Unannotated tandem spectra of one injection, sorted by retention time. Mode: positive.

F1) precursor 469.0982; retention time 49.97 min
Ion m/z & int \\
383.986 & 1.00 \\
451.098 & 0.30 \\
249.026 & 0.18 \\
385.048 & 0.16 \\
467.038 & 0.16 \\
448.900 & 0.12 \\
449.987 & 0.11 \\
451.997 & 0.08 \\
338.137 & 0.08 \\
422.165 & 0.06 \\
433.057 & 0.06 \\
422.942 & 0.06 \\
430.963 & 0.05 \\
452.987 & 0.05 \\

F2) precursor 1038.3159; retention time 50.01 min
Ion m/z & int \\
435.123 & 1.00 \\
758.056 & 0.58 \\
305.934 & 0.54 \\
1020.117 & 0.32 \\
207.969 & 0.26 \\
909.060 & 0.24 \\
628.814 & 0.23 \\
287.938 & 0.22 \\
826.154 & 0.21 \\
759.064 & 0.18 \\
436.186 & 0.17 \\
323.928 & 0.16 \\
1021.239 & 0.14 \\
531.082 & 0.12 \\

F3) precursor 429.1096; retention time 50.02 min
Ion m/z & int \\
384.035 & 1.00 \\
234.959 & 0.86 \\
411.951 & 0.30 \\
381.975 & 0.26 \\
411.096 & 0.20 \\
385.092 & 0.20 \\
338.205 & 0.14 \\
336.160 & 0.14 \\
383.177 & 0.12 \\
366.075 & 0.11 \\
356.180 & 0.09 \\
408.924 & 0.09 \\
409.945 & 0.07 \\
412.957 & 0.06 \\

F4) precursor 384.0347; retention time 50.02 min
Ion m/z & int \\
338.213 & 1.00 \\
336.165 & 0.16 \\
339.198 & 0.14 \\
337.112 & 0.05 \\

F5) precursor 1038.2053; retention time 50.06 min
Ion m/z & int \\
435.169 & 1.00 \\
757.966 & 0.79 \\
305.967 & 0.52 \\
207.943 & 0.28 \\
1020.129 & 0.28 \\
759.104 & 0.26 \\
323.902 & 0.25 \\
909.069 & 0.24 \\
826.286 & 0.23 \\
628.865 & 0.19 \\
436.153 & 0.17 \\
287.890 & 0.17 \\
531.117 & 0.13 \\
1021.163 & 0.12 \\

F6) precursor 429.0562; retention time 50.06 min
Ion m/z & int \\
384.049 & 1.00 \\
234.953 & 0.84 \\
411.914 & 0.33 \\
382.069 & 0.23 \\
410.971 & 0.16 \\
385.156 & 0.16 \\
336.194 & 0.15 \\
338.179 & 0.15 \\
409.006 & 0.13 \\
383.233 & 0.13 \\
356.026 & 0.11 \\
366.072 & 0.10 \\
381.386 & 0.07 \\
409.965 & 0.06 \\

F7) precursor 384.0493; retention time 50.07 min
Ion m/z & int \\
338.242 & 1.00 \\
336.132 & 0.16 \\
339.205 & 0.13 \\
337.245 & 0.05 \\

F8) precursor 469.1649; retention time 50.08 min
Ion m/z & int \\
384.047 & 1.00 \\
451.063 & 0.34 \\
248.984 & 0.24 \\
467.123 & 0.16 \\
385.010 & 0.15 \\
450.169 & 0.13 \\
449.014 & 0.11 \\
422.134 & 0.10 \\
452.075 & 0.10 \\
453.067 & 0.10 \\
423.031 & 0.07 \\
283.121 & 0.05 \\
338.178 & 0.04 \\
433.008 & 0.04 \\

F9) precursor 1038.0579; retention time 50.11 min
Ion m/z & int \\
435.154 & 1.00 \\
757.982 & 0.81 \\
305.917 & 0.42 \\
759.072 & 0.29 \\
323.924 & 0.24 \\
826.298 & 0.24 \\
908.982 & 0.24 \\
207.905 & 0.22 \\
436.127 & 0.20 \\
287.946 & 0.20 \\
756.732 & 0.19 \\
1020.148 & 0.19 \\
628.944 & 0.17 \\
1021.066 & 0.17 \\

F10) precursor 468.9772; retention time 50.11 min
Ion m/z & int \\
384.024 & 1.00 \\
451.029 & 0.25 \\
249.014 & 0.18 \\
448.971 & 0.13 \\
422.154 & 0.13 \\
450.267 & 0.13 \\
467.023 & 0.10 \\
385.123 & 0.09 \\
338.191 & 0.07 \\
451.982 & 0.06 \\
422.959 & 0.06 \\
432.945 & 0.05 \\
430.808 & 0.05 \\
283.151 & 0.05 \\

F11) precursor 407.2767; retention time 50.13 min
Ion m/z & int \\
360.186 & 1.00 \\
361.210 & 0.27 \\
362.188 & 0.04 \\
388.879 & 0.02 \\
391.033 & 0.02 \\
388.163 & 0.01 \\

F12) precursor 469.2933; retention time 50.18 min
Ion m/z & int \\
383.940 & 1.00 \\
451.041 & 0.49 \\
385.132 & 0.23 \\
248.935 & 0.23 \\
452.112 & 0.17 \\
466.960 & 0.15 \\
449.044 & 0.14 \\
453.049 & 0.12 \\
422.143 & 0.11 \\
450.004 & 0.08 \\
432.990 & 0.07 \\
338.178 & 0.07 \\
283.000 & 0.07 \\
423.035 & 0.06 \\

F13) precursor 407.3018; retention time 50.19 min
Ion m/z & int \\
360.211 & 1.00 \\
361.157 & 0.20 \\
362.149 & 0.04 \\
388.915 & 0.02 \\
391.044 & 0.01 \\
363.159 & 0.01 \\

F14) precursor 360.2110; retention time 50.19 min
Ion m/z & int \\
343.170 & 1.00 \\
314.962 & 0.38 \\
316.969 & 0.29 \\
343.847 & 0.28 \\
281.822 & 0.24 \\
241.952 & 0.15 \\
341.975 & 0.15 \\
305.173 & 0.13 \\

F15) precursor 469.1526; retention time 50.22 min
Ion m/z & int \\
384.031 & 1.00 \\
450.992 & 0.38 \\
449.085 & 0.17 \\
385.113 & 0.17 \\
248.988 & 0.16 \\
466.999 & 0.13 \\
422.069 & 0.12 \\
452.146 & 0.11 \\
422.938 & 0.09 \\
450.025 & 0.07 \\
338.295 & 0.06 \\
430.922 & 0.06 \\
432.974 & 0.05 \\
283.110 & 0.05 \\

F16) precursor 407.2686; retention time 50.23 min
Ion m/z & int \\
360.157 & 1.00 \\
361.188 & 0.28 \\
362.174 & 0.03 \\
405.233 & 0.02 \\
389.025 & 0.02 \\
363.177 & 0.01 \\
391.043 & 0.01 \\
389.913 & 0.01 \\

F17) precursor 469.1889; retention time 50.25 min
Ion m/z & int \\
383.993 & 1.00 \\
451.038 & 0.41 \\
248.861 & 0.22 \\
385.190 & 0.16 \\
467.231 & 0.14 \\
449.072 & 0.13 \\
452.047 & 0.13 \\
422.099 & 0.11 \\
338.234 & 0.09 \\
450.068 & 0.08 \\
453.155 & 0.07 \\
422.885 & 0.06 \\
283.024 & 0.05 \\
432.923 & 0.05 \\

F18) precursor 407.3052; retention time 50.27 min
Ion m/z & int \\
360.218 & 1.00 \\
361.192 & 0.24 \\
362.175 & 0.03 \\
388.846 & 0.02 \\
391.166 & 0.01 \\

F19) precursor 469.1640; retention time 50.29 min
Ion m/z & int \\
384.047 & 1.00 \\
451.012 & 0.45 \\
249.044 & 0.32 \\
467.037 & 0.19 \\
385.062 & 0.18 \\
448.966 & 0.16 \\
451.966 & 0.12 \\
422.139 & 0.11 \\
449.952 & 0.11 \\
422.949 & 0.07 \\
338.282 & 0.07 \\
433.031 & 0.06 \\
453.011 & 0.06 \\
407.100 & 0.05 \\

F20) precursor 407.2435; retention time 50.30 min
Ion m/z & int \\
360.162 & 1.00 \\
361.132 & 0.29 \\
362.180 & 0.05 \\
388.990 & 0.03 \\
390.942 & 0.02 \\
405.015 & 0.01 \\
387.897 & 0.01 \\
363.233 & 0.01 \\

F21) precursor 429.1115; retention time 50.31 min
Ion m/z & int \\
384.009 & 1.00 \\
234.981 & 0.76 \\
411.826 & 0.30 \\
385.012 & 0.23 \\
382.059 & 0.21 \\
383.268 & 0.17 \\
338.170 & 0.17 \\
411.035 & 0.17 \\
336.220 & 0.14 \\
356.028 & 0.11 \\
366.128 & 0.09 \\
408.836 & 0.08 \\
412.963 & 0.07 \\
410.049 & 0.06 \\

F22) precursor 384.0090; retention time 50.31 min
Ion m/z & int \\
338.227 & 1.00 \\
336.174 & 0.13 \\
339.252 & 0.13 \\
337.257 & 0.06 \\

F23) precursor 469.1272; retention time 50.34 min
Ion m/z & int \\
384.039 & 1.00 \\
451.037 & 0.38 \\
249.120 & 0.17 \\
450.195 & 0.17 \\
384.948 & 0.16 \\
449.076 & 0.15 \\
466.990 & 0.14 \\
452.089 & 0.12 \\
422.012 & 0.11 \\
338.287 & 0.10 \\
422.839 & 0.09 \\
433.112 & 0.07 \\
453.095 & 0.07 \\
469.134 & 0.06 \\

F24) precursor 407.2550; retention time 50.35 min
Ion m/z & int \\
360.221 & 1.00 \\
361.183 & 0.23 \\
362.174 & 0.04 \\
388.863 & 0.02 \\
391.052 & 0.02 \\
363.227 & 0.01 \\
389.880 & 0.01 \\

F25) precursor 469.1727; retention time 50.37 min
Ion m/z & int \\
383.975 & 1.00 \\
450.987 & 0.34 \\
385.062 & 0.21 \\
248.967 & 0.17 \\
467.004 & 0.15 \\
452.174 & 0.15 \\
448.999 & 0.12 \\
422.139 & 0.10 \\
450.102 & 0.10 \\
453.139 & 0.10 \\
338.198 & 0.09 \\
422.860 & 0.08 \\
430.911 & 0.06 \\
283.140 & 0.05 \\

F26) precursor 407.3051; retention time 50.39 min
Ion m/z & int \\
360.140 & 1.00 \\
361.173 & 0.25 \\
362.220 & 0.04 \\
388.940 & 0.02 \\
390.883 & 0.02 \\
405.103 & 0.01 \\
389.957 & 0.01 \\

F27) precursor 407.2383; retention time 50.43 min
Ion m/z & int \\
360.121 & 1.00 \\
361.205 & 0.28 \\
362.289 & 0.03 \\
389.005 & 0.02 \\
390.988 & 0.01 \\
363.186 & 0.01 \\
388.052 & 0.01 \\

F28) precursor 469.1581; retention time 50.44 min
Ion m/z & int \\
383.997 & 1.00 \\
451.093 & 0.37 \\
249.043 & 0.22 \\
385.108 & 0.17 \\
448.928 & 0.16 \\
467.012 & 0.16 \\
422.015 & 0.13 \\
452.097 & 0.11 \\
450.007 & 0.10 \\
338.203 & 0.08 \\
423.000 & 0.08 \\
430.831 & 0.07 \\
452.941 & 0.07 \\
283.127 & 0.07 \\

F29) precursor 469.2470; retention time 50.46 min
Ion m/z & int \\
384.012 & 1.00 \\
450.994 & 0.41 \\
249.003 & 0.21 \\
385.075 & 0.16 \\
452.102 & 0.15 \\
467.016 & 0.12 \\
449.122 & 0.12 \\
422.087 & 0.12 \\
450.006 & 0.10 \\
423.015 & 0.10 \\
453.044 & 0.09 \\
432.962 & 0.07 \\
338.284 & 0.07 \\
432.099 & 0.05 \\

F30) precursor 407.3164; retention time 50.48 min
Ion m/z & int \\
360.149 & 1.00 \\
361.215 & 0.25 \\
362.135 & 0.03 \\
389.005 & 0.02 \\
390.965 & 0.02 \\
405.073 & 0.02 \\

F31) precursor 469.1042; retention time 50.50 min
Ion m/z & int \\
384.052 & 1.00 \\
451.033 & 0.33 \\
449.014 & 0.21 \\
249.060 & 0.17 \\
385.017 & 0.14 \\
466.965 & 0.14 \\
452.076 & 0.14 \\
450.088 & 0.12 \\
422.957 & 0.09 \\
422.263 & 0.08 \\
338.238 & 0.07 \\
453.094 & 0.06 \\
431.008 & 0.06 \\
283.119 & 0.05 \\

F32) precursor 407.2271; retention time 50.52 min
Ion m/z & int \\
360.171 & 1.00 \\
361.117 & 0.29 \\
362.145 & 0.04 \\
388.785 & 0.03 \\
363.215 & 0.01 \\
370.208 & 0.01 \\
391.039 & 0.01 \\
390.082 & 0.01 \\

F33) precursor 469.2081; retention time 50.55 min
Ion m/z & int \\
384.091 & 1.00 \\
450.944 & 0.41 \\
249.071 & 0.25 \\
385.058 & 0.22 \\
449.044 & 0.19 \\
466.964 & 0.16 \\
452.086 & 0.15 \\
449.919 & 0.12 \\
452.984 & 0.12 \\
422.013 & 0.11 \\
338.114 & 0.09 \\
430.906 & 0.08 \\
433.017 & 0.07 \\
422.941 & 0.07 \\

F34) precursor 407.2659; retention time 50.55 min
Ion m/z & int \\
360.156 & 1.00 \\
361.228 & 0.26 \\
362.233 & 0.04 \\
388.937 & 0.02 \\
405.160 & 0.02 \\
387.985 & 0.01 \\

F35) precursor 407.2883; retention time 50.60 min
Ion m/z & int \\
360.163 & 1.00 \\
361.083 & 0.27 \\
362.291 & 0.04 \\
388.956 & 0.02 \\
405.172 & 0.02 \\
391.095 & 0.02 \\
389.998 & 0.01 \\
363.266 & 0.01 \\

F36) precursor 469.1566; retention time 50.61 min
Ion m/z & int \\
383.987 & 1.00 \\
451.032 & 0.39 \\
249.026 & 0.26 \\
449.050 & 0.20 \\
385.121 & 0.17 \\
452.107 & 0.13 \\
450.290 & 0.10 \\
423.003 & 0.08 \\
422.010 & 0.08 \\
467.029 & 0.07 \\
469.153 & 0.07 \\
338.238 & 0.07 \\
452.906 & 0.07 \\
460.563 & 0.06 \\

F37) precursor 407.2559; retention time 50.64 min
Ion m/z & int \\
360.123 & 1.00 \\
361.196 & 0.27 \\
362.201 & 0.05 \\
389.058 & 0.03 \\
363.194 & 0.02 \\
390.940 & 0.01 \\
404.959 & 0.01 \\

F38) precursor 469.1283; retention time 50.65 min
Ion m/z & int \\
384.018 & 1.00 \\
450.983 & 0.39 \\
452.067 & 0.19 \\
248.955 & 0.18 \\
385.053 & 0.17 \\
466.940 & 0.17 \\
449.018 & 0.13 \\
422.120 & 0.11 \\
450.002 & 0.10 \\
383.350 & 0.09 \\
423.027 & 0.09 \\
453.004 & 0.08 \\
338.296 & 0.08 \\
283.108 & 0.05 \\

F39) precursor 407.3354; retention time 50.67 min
Ion m/z & int \\
360.219 & 1.00 \\
361.170 & 0.21 \\
362.109 & 0.03 \\
389.013 & 0.02 \\
363.189 & 0.01 \\
391.185 & 0.01 \\
390.143 & 0.01 \\
388.260 & 0.01 \\

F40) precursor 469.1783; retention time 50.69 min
Ion m/z & int \\
384.036 & 1.00 \\
451.068 & 0.36 \\
249.023 & 0.20 \\
467.058 & 0.17 \\
450.265 & 0.15 \\
448.951 & 0.14 \\
451.931 & 0.13 \\
385.117 & 0.11 \\
452.981 & 0.10 \\
422.154 & 0.10 \\
430.948 & 0.08 \\
422.851 & 0.06 \\
283.031 & 0.06 \\
432.993 & 0.06 \\

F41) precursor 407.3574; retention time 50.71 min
Ion m/z & int \\
360.196 & 1.00 \\
361.167 & 0.24 \\
362.191 & 0.04 \\
388.901 & 0.02 \\
390.111 & 0.01 \\
405.089 & 0.01 \\
391.017 & 0.01 \\
363.212 & 0.01 \\

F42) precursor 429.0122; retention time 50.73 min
Ion m/z & int \\
384.005 & 1.00 \\
234.937 & 0.53 \\
411.886 & 0.24 \\
382.097 & 0.19 \\
385.048 & 0.16 \\
411.050 & 0.15 \\
338.215 & 0.14 \\
383.251 & 0.12 \\
336.151 & 0.11 \\
356.122 & 0.10 \\
408.981 & 0.09 \\
365.991 & 0.07 \\
410.101 & 0.06 \\
381.190 & 0.04 \\

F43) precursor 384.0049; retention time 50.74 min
Ion m/z & int \\
338.219 & 1.00 \\
336.206 & 0.13 \\
339.281 & 0.12 \\
337.309 & 0.06 \\

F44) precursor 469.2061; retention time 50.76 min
Ion m/z & int \\
383.977 & 1.00 \\
451.058 & 0.43 \\
249.013 & 0.27 \\
385.055 & 0.20 \\
466.967 & 0.17 \\
449.068 & 0.17 \\
452.048 & 0.15 \\
422.092 & 0.12 \\
449.947 & 0.11 \\
338.222 & 0.10 \\
422.949 & 0.09 \\
452.964 & 0.08 \\
432.883 & 0.08 \\
423.682 & 0.06 \\

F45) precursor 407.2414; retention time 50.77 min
Ion m/z & int \\
360.127 & 1.00 \\
361.147 & 0.26 \\
362.237 & 0.04 \\
405.176 & 0.03 \\
389.110 & 0.02 \\
363.124 & 0.01 \\
390.923 & 0.01 \\

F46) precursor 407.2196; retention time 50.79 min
Ion m/z & int \\
360.151 & 1.00 \\
361.156 & 0.30 \\
362.241 & 0.04 \\
388.897 & 0.03 \\
391.114 & 0.01 \\
363.136 & 0.01 \\

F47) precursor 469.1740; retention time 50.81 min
Ion m/z & int \\
383.991 & 1.00 \\
451.079 & 0.42 \\
248.945 & 0.25 \\
384.971 & 0.22 \\
466.987 & 0.15 \\
451.999 & 0.15 \\
422.125 & 0.13 \\
448.917 & 0.10 \\
450.107 & 0.10 \\
452.977 & 0.09 \\
432.911 & 0.08 \\
338.208 & 0.08 \\
423.006 & 0.07 \\
283.130 & 0.06 \\

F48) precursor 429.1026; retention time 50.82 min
Ion m/z & int \\
383.991 & 1.00 \\
235.006 & 0.48 \\
384.963 & 0.21 \\
411.792 & 0.21 \\
382.049 & 0.15 \\
338.134 & 0.14 \\
411.008 & 0.10 \\
336.175 & 0.09 \\
356.048 & 0.09 \\
408.971 & 0.07 \\
366.047 & 0.06 \\
410.168 & 0.06 \\
412.967 & 0.05 \\
427.052 & 0.03 \\

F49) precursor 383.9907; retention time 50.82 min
Ion m/z & int \\
338.198 & 1.00 \\
339.229 & 0.16 \\
336.173 & 0.13 \\

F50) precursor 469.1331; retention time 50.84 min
Ion m/z & int \\
383.954 & 1.00 \\
451.066 & 0.43 \\
248.988 & 0.24 \\
385.116 & 0.18 \\
467.050 & 0.17 \\
449.011 & 0.16 \\
452.062 & 0.16 \\
422.095 & 0.15 \\
450.217 & 0.13 \\
453.063 & 0.10 \\
433.021 & 0.09 \\
338.178 & 0.08 \\
423.088 & 0.06 \\
430.878 & 0.06 \\

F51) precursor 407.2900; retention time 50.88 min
Ion m/z & int \\
360.169 & 1.00 \\
361.162 & 0.27 \\
362.183 & 0.04 \\
391.207 & 0.02 \\
388.939 & 0.02 \\
363.064 & 0.02 \\
390.196 & 0.01 \\
405.028 & 0.01 \\

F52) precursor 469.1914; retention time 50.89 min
Ion m/z & int \\
384.083 & 1.00 \\
451.003 & 0.37 \\
249.058 & 0.26 \\
467.059 & 0.22 \\
385.157 & 0.18 \\
450.148 & 0.17 \\
449.002 & 0.17 \\
452.083 & 0.15 \\
453.086 & 0.09 \\
422.038 & 0.08 \\
422.966 & 0.08 \\
338.242 & 0.07 \\
460.876 & 0.07 \\
430.866 & 0.06 \\

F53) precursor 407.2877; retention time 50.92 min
Ion m/z & int \\
360.160 & 1.00 \\
361.159 & 0.27 \\
362.213 & 0.04 \\
388.997 & 0.02 \\
405.077 & 0.01 \\
391.062 & 0.01 \\
363.144 & 0.01 \\

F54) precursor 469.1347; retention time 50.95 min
Ion m/z & int \\
383.966 & 1.00 \\
451.054 & 0.48 \\
467.155 & 0.25 \\
449.021 & 0.21 \\
249.066 & 0.21 \\
385.134 & 0.18 \\
422.000 & 0.14 \\
422.819 & 0.13 \\
453.153 & 0.12 \\
452.015 & 0.11 \\
338.335 & 0.09 \\
450.117 & 0.09 \\
433.015 & 0.09 \\
282.968 & 0.06 \\

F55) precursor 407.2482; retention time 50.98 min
Ion m/z & int \\
360.128 & 1.00 \\
361.161 & 0.30 \\
407.246 & 0.05 \\
362.245 & 0.03 \\
389.056 & 0.02 \\
405.087 & 0.01 \\
391.020 & 0.01 \\

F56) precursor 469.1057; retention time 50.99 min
Ion m/z & int \\
383.949 & 1.00 \\
451.103 & 0.44 \\
249.060 & 0.22 \\
385.039 & 0.20 \\
448.880 & 0.18 \\
467.028 & 0.17 \\
451.966 & 0.13 \\
450.202 & 0.13 \\
422.967 & 0.12 \\
453.027 & 0.11 \\
422.178 & 0.11 \\
432.963 & 0.10 \\
283.133 & 0.08 \\
430.835 & 0.06 \\

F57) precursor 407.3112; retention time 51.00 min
Ion m/z & int \\
360.128 & 1.00 \\
361.131 & 0.29 \\
362.217 & 0.04 \\
388.754 & 0.02 \\
391.006 & 0.02 \\
363.126 & 0.01 \\
389.945 & 0.01 \\

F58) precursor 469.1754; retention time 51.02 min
Ion m/z & int \\
384.035 & 1.00 \\
451.018 & 0.36 \\
249.050 & 0.24 \\
450.160 & 0.17 \\
385.108 & 0.17 \\
449.043 & 0.16 \\
422.120 & 0.15 \\
467.013 & 0.14 \\
452.105 & 0.12 \\
453.047 & 0.11 \\
338.185 & 0.09 \\
430.908 & 0.09 \\
469.173 & 0.07 \\
432.929 & 0.06 \\

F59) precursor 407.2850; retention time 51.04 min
Ion m/z & int \\
360.216 & 1.00 \\
361.185 & 0.23 \\
362.150 & 0.03 \\
388.887 & 0.02 \\
405.171 & 0.02 \\
363.177 & 0.01 \\

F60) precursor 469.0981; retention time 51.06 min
Ion m/z & int \\
383.932 & 1.00 \\
451.121 & 0.47 \\
448.982 & 0.23 \\
248.996 & 0.21 \\
385.027 & 0.20 \\
467.020 & 0.18 \\
450.152 & 0.18 \\
453.050 & 0.15 \\
452.176 & 0.10 \\
421.973 & 0.10 \\
422.953 & 0.09 \\
431.013 & 0.08 \\
433.136 & 0.07 \\
338.309 & 0.06 \\

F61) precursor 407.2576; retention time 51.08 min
Ion m/z & int \\
360.136 & 1.00 \\
361.170 & 0.27 \\
362.231 & 0.04 \\
389.000 & 0.02 \\
405.083 & 0.02 \\
363.096 & 0.02 \\
391.039 & 0.01 \\
390.009 & 0.01 \\

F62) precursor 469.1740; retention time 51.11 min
Ion m/z & int \\
383.970 & 1.00 \\
451.060 & 0.44 \\
385.111 & 0.25 \\
248.943 & 0.24 \\
466.965 & 0.17 \\
452.076 & 0.14 \\
452.912 & 0.12 \\
450.118 & 0.12 \\
449.078 & 0.11 \\
422.041 & 0.11 \\
458.492 & 0.09 \\
422.967 & 0.08 \\
338.142 & 0.07 \\
432.938 & 0.07 \\

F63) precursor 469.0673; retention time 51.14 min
Ion m/z & int \\
383.957 & 1.00 \\
451.083 & 0.49 \\
466.988 & 0.22 \\
249.020 & 0.22 \\
450.091 & 0.20 \\
448.986 & 0.18 \\
422.068 & 0.17 \\
452.298 & 0.16 \\
385.031 & 0.15 \\
423.081 & 0.13 \\
453.124 & 0.09 \\
432.999 & 0.08 \\
430.826 & 0.07 \\
255.030 & 0.07 \\

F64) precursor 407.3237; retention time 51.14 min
Ion m/z & int \\
360.147 & 1.00 \\
361.173 & 0.25 \\
362.177 & 0.04 \\
389.048 & 0.02 \\
391.002 & 0.02 \\
388.393 & 0.01 \\
390.005 & 0.01 \\

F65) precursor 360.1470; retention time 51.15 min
Ion m/z & int \\
343.045 & 1.00 \\
210.181 & 0.67 \\
236.090 & 0.13 \\

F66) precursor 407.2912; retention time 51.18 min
Ion m/z & int \\
360.144 & 1.00 \\
361.251 & 0.24 \\
362.173 & 0.03 \\
388.784 & 0.02 \\
363.178 & 0.01 \\
389.966 & 0.01 \\

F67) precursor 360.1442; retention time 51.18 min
Ion m/z & int \\
342.820 & 1.00 \\
301.176 & 0.67 \\
305.263 & 0.51 \\
272.953 & 0.38 \\
345.087 & 0.27 \\
231.103 & 0.23 \\
330.805 & 0.22 \\

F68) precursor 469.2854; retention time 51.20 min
Ion m/z & int \\
383.944 & 1.00 \\
450.962 & 0.52 \\
467.186 & 0.29 \\
249.040 & 0.19 \\
385.015 & 0.17 \\
452.006 & 0.16 \\
449.087 & 0.16 \\
422.111 & 0.13 \\
453.103 & 0.12 \\
422.920 & 0.10 \\
449.974 & 0.09 \\
338.182 & 0.09 \\
433.048 & 0.07 \\
459.272 & 0.06 \\

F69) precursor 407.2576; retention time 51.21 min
Ion m/z & int \\
360.180 & 1.00 \\
361.209 & 0.26 \\
362.112 & 0.03 \\
388.997 & 0.02 \\
391.000 & 0.01 \\
363.188 & 0.01 \\

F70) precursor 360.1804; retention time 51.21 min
Ion m/z & int \\
342.840 & 1.00 \\
304.318 & 0.93 \\
287.866 & 0.29 \\
258.977 & 0.28 \\
314.771 & 0.15 \\
325.135 & 0.14 \\

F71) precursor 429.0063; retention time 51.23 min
Ion m/z & int \\
383.961 & 1.00 \\
234.949 & 0.38 \\
411.865 & 0.18 \\
382.096 & 0.18 \\
385.042 & 0.16 \\
338.207 & 0.13 \\
411.033 & 0.11 \\
408.978 & 0.08 \\
336.143 & 0.08 \\
366.078 & 0.07 \\
356.074 & 0.06 \\
412.960 & 0.03 \\
410.201 & 0.03 \\
427.135 & 0.03 \\

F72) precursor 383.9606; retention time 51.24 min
Ion m/z & int \\
338.251 & 1.00 \\
337.642 & 0.17 \\
336.120 & 0.14 \\
339.124 & 0.14 \\

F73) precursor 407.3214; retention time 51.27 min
Ion m/z & int \\
360.164 & 1.00 \\
361.151 & 0.25 \\
362.209 & 0.03 \\
388.984 & 0.02 \\
363.128 & 0.01 \\
389.898 & 0.01 \\
391.025 & 0.01 \\
388.142 & 0.01 \\

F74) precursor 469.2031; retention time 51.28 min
Ion m/z & int \\
383.967 & 1.00 \\
458.805 & 0.55 \\
451.096 & 0.46 \\
248.959 & 0.27 \\
385.059 & 0.23 \\
467.043 & 0.21 \\
451.947 & 0.18 \\
448.923 & 0.13 \\
422.063 & 0.13 \\
452.971 & 0.12 \\
450.039 & 0.12 \\
423.021 & 0.11 \\
338.192 & 0.07 \\
433.015 & 0.07 \\

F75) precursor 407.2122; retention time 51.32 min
Ion m/z & int \\
360.204 & 1.00 \\
361.124 & 0.23 \\
362.165 & 0.04 \\
389.012 & 0.02 \\
363.248 & 0.02 \\
391.081 & 0.01 \\

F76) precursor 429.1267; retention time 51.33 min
Ion m/z & int \\
383.979 & 1.00 \\
234.959 & 0.37 \\
411.861 & 0.21 \\
385.031 & 0.18 \\
381.950 & 0.16 \\
338.257 & 0.14 \\
411.004 & 0.10 \\
366.073 & 0.08 \\
336.203 & 0.07 \\
356.135 & 0.07 \\
408.944 & 0.05 \\
410.084 & 0.04 \\
412.966 & 0.04 \\
339.163 & 0.03 \\

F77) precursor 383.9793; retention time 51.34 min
Ion m/z & int \\
338.176 & 1.00 \\
339.197 & 0.14 \\
336.203 & 0.11 \\
337.216 & 0.04 \\

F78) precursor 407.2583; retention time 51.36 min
Ion m/z & int \\
360.204 & 1.00 \\
361.192 & 0.24 \\
362.122 & 0.03 \\
389.059 & 0.02 \\
390.146 & 0.01 \\
391.081 & 0.01 \\
363.103 & 0.01 \\

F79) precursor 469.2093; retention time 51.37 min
Ion m/z & int \\
384.000 & 1.00 \\
458.493 & 0.62 \\
451.019 & 0.51 \\
459.286 & 0.34 \\
466.957 & 0.21 \\
452.198 & 0.20 \\
248.925 & 0.19 \\
449.939 & 0.19 \\
385.164 & 0.18 \\
449.034 & 0.14 \\
453.055 & 0.11 \\
421.984 & 0.11 \\
423.022 & 0.11 \\
433.019 & 0.10 \\

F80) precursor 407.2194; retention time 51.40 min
Ion m/z & int \\
360.164 & 1.00 \\
361.140 & 0.26 \\
362.176 & 0.04 \\
388.977 & 0.02 \\
370.362 & 0.01 \\
363.147 & 0.01 \\

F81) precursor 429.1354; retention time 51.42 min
Ion m/z & int \\
384.027 & 1.00 \\
234.967 & 0.38 \\
384.972 & 0.24 \\
411.815 & 0.22 \\
383.426 & 0.19 \\
338.258 & 0.15 \\
382.053 & 0.15 \\
411.075 & 0.12 \\
336.099 & 0.09 \\
355.966 & 0.09 \\
366.014 & 0.06 \\
408.894 & 0.06 \\
410.136 & 0.05 \\
412.911 & 0.05 \\

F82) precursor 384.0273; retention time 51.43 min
Ion m/z & int \\
338.126 & 1.00 \\
339.205 & 0.18 \\
336.244 & 0.11 \\
337.449 & 0.05 \\

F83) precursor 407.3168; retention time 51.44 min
Ion m/z & int \\
360.153 & 1.00 \\
361.169 & 0.29 \\
362.212 & 0.04 \\
389.041 & 0.02 \\
390.994 & 0.02 \\
405.163 & 0.01 \\
363.096 & 0.01 \\

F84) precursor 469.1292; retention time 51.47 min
Ion m/z & int \\
383.984 & 1.00 \\
458.561 & 0.85 \\
459.319 & 0.48 \\
451.098 & 0.41 \\
248.947 & 0.19 \\
385.195 & 0.18 \\
467.089 & 0.17 \\
448.985 & 0.16 \\
452.175 & 0.14 \\
450.068 & 0.13 \\
423.019 & 0.10 \\
422.150 & 0.10 \\
460.885 & 0.07 \\
453.032 & 0.07 \\

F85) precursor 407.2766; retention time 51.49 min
Ion m/z & int \\
360.122 & 1.00 \\
361.201 & 0.30 \\
362.267 & 0.04 \\
388.970 & 0.02 \\
390.997 & 0.02 \\
405.262 & 0.01 \\
363.138 & 0.01 \\

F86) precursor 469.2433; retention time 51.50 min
Ion m/z & int \\
383.952 & 1.00 \\
458.506 & 0.76 \\
459.308 & 0.49 \\
451.080 & 0.37 \\
248.910 & 0.25 \\
466.977 & 0.20 \\
385.056 & 0.20 \\
449.006 & 0.15 \\
450.025 & 0.14 \\
452.122 & 0.14 \\
422.040 & 0.12 \\
422.965 & 0.11 \\
453.053 & 0.11 \\
461.147 & 0.07 \\

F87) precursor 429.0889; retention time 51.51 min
Ion m/z & int \\
384.020 & 1.00 \\
234.953 & 0.34 \\
385.031 & 0.20 \\
338.125 & 0.13 \\
411.999 & 0.13 \\
382.030 & 0.13 \\
411.119 & 0.13 \\
356.025 & 0.08 \\
336.173 & 0.07 \\
408.938 & 0.06 \\
366.015 & 0.05 \\
339.258 & 0.03 \\
409.967 & 0.03 \\
412.969 & 0.03 \\

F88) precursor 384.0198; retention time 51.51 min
Ion m/z & int \\
338.125 & 1.00 \\
339.255 & 0.14 \\
336.189 & 0.11 \\

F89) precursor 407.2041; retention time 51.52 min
Ion m/z & int \\
360.120 & 1.00 \\
361.184 & 0.28 \\
407.206 & 0.05 \\
362.256 & 0.04 \\
389.004 & 0.02 \\
404.977 & 0.01 \\
390.940 & 0.01 \\

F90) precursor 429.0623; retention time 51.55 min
Ion m/z & int \\
384.119 & 1.00 \\
234.996 & 0.37 \\
384.978 & 0.18 \\
411.909 & 0.18 \\
381.993 & 0.13 \\
338.158 & 0.13 \\
411.086 & 0.11 \\
383.228 & 0.09 \\
356.130 & 0.07 \\
336.181 & 0.07 \\
408.912 & 0.05 \\
366.085 & 0.05 \\
409.971 & 0.04 \\
381.125 & 0.03 \\

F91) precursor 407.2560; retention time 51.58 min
Ion m/z & int \\
360.181 & 1.00 \\
361.188 & 0.23 \\
362.186 & 0.03 \\
389.056 & 0.02 \\
390.004 & 0.01 \\
391.095 & 0.01 \\

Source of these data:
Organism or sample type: Natranaeroarchaeum aerophilus
Instrument: LTQ XL
Study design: Intact polar lipids of halo(alkali)philic archaea from hypersaline lakes were profiled, one run per strain. The design is a survey of lipid composition across species, with no experimental treatment.
Setting: hypersaline lake isolate
Material: archaeal biomass lipid extract
Project: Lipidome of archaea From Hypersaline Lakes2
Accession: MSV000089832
